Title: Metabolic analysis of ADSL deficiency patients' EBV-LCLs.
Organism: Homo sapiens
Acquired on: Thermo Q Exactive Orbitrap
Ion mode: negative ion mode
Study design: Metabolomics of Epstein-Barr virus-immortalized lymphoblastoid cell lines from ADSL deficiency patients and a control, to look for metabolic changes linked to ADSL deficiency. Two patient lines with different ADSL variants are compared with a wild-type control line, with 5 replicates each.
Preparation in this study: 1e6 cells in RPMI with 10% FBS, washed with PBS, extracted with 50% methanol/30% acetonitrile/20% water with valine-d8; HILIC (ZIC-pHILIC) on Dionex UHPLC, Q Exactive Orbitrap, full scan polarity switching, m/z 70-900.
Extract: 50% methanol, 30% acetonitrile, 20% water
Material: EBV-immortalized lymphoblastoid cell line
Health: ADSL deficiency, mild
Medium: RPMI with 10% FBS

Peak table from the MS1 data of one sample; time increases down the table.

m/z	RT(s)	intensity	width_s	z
279.053	395	6.4e4	10	-
382.722	395	6.4e4	11	-
347.138	395	6.0e4	21	-
207.087	395	5.8e4	21	-
423.928	395	5.7e4	19	-
114.062	395	5.3e4	12	-
335.127	395	5.2e4	14	-
313.130	395	5.2e4	18	-
219.160	395	4.7e4	9	-
135.895	396	4.9e5	38	-
96.922	396	3.0e5	25	-
96.960	396	1.4e5	16	-
114.060	396	1.3e5	23	-
191.020	396	1.0e5	24	-
114.043	396	9.4e4	14	-
191.056	396	8.9e4	14	-
194.997	396	7.5e4	18	-
333.112	396	6.5e4	19	-
231.088	396	5.8e4	15	-
366.977	396	5.3e4	13	-
175.827	396	5.1e4	30	-
259.097	396	5.0e4	34	-
167.071	396	4.9e4	9	-
248.973	397	7.0e5	435	-
138.860	397	2.6e5	40	-
132.900	397	2.2e5	40	-
208.845	397	1.4e5	25	-
242.062	397	8.5e4	26	-
80.975	397	6.9e4	14	-
222.044	397	5.7e4	9	-
560.592	397	5.3e4	11	-
306.077	397	5.2e4	15	-
268.801	399	4.8e5	24	-
256.060	399	4.1e5	34	-
188.093	399	4.0e5	23	-
75.009	399	2.6e5	19	-
135.014	399	1.1e5	14	-
418.184	399	1.0e5	18	-
120.949	399	8.0e4	21	-
316.981	399	6.6e4	16	-
446.671	399	5.8e4	20	-
258.075	399	5.2e4	20	-
316.140	399	4.9e4	23	-
224.093	399	4.7e4	8	-
152.872	400	3.5e5	23	-
270.798	400	3.0e5	24	-
266.804	400	2.7e5	26	-
328.757	400	1.6e5	23	-
272.795	400	1.3e5	24	-
324.763	400	1.1e5	23	-
99.926	400	1.0e5	16	-
274.105	400	9.6e4	20	-
239.004	400	9.0e4	20	-
141.924	400	6.8e4	28	-
502.633	400	6.7e4	20	-
311.114	400	6.0e4	19	-
329.125	400	4.7e4	6	-
154.869	401	2.4e5	24	-
196.065	401	1.0e5	26	-
261.055	401	8.2e4	20	-
386.183	401	7.5e4	24	-
178.054	401	7.4e4	20	-
419.934	401	6.3e4	14	-
177.040	401	5.1e4	20	-
275.099	402	2.4e5	23	-
210.842	402	1.8e5	26	-
135.025	402	1.2e5	10	-
328.169	402	6.7e4	31	-
479.889	402	6.5e4	13	-
267.076	402	6.2e4	34	-
154.928	402	4.9e4	14	-
273.102	404	7.1e5	25	-
150.887	404	2.5e5	26	-
304.016	404	1.3e5	25	-
212.840	404	1.1e5	25	-
154.881	404	1.0e5	24	-
100.971	404	8.7e4	11	-
361.975	404	8.5e4	29	-
388.713	404	6.0e4	21	-
137.001	404	5.8e4	11	-
189.040	404	5.4e4	26	-
197.808	405	3.9e5	5	-
195.811	405	3.0e5	8	-
160.842	405	2.9e5	8	-
162.839	405	2.7e5	5	-
152.884	405	2.6e5	26	-
199.805	405	1.6e5	6	-
125.036	405	6.8e4	8	-
156.866	405	4.8e4	11	-
96.978	406	1.9e5	4	-
96.973	406	1.7e5	11	-
96.967	406	1.5e5	25	-
132.030	406	1.3e5	16	-
189.077	406	1.0e5	35	-
306.013	406	9.5e4	26	-
146.046	406	8.5e4	29	-
131.046	406	8.2e4	15	-
185.022	406	6.4e4	21	-
108.902	406	6.0e4	11	-
212.887	406	5.2e4	24	-
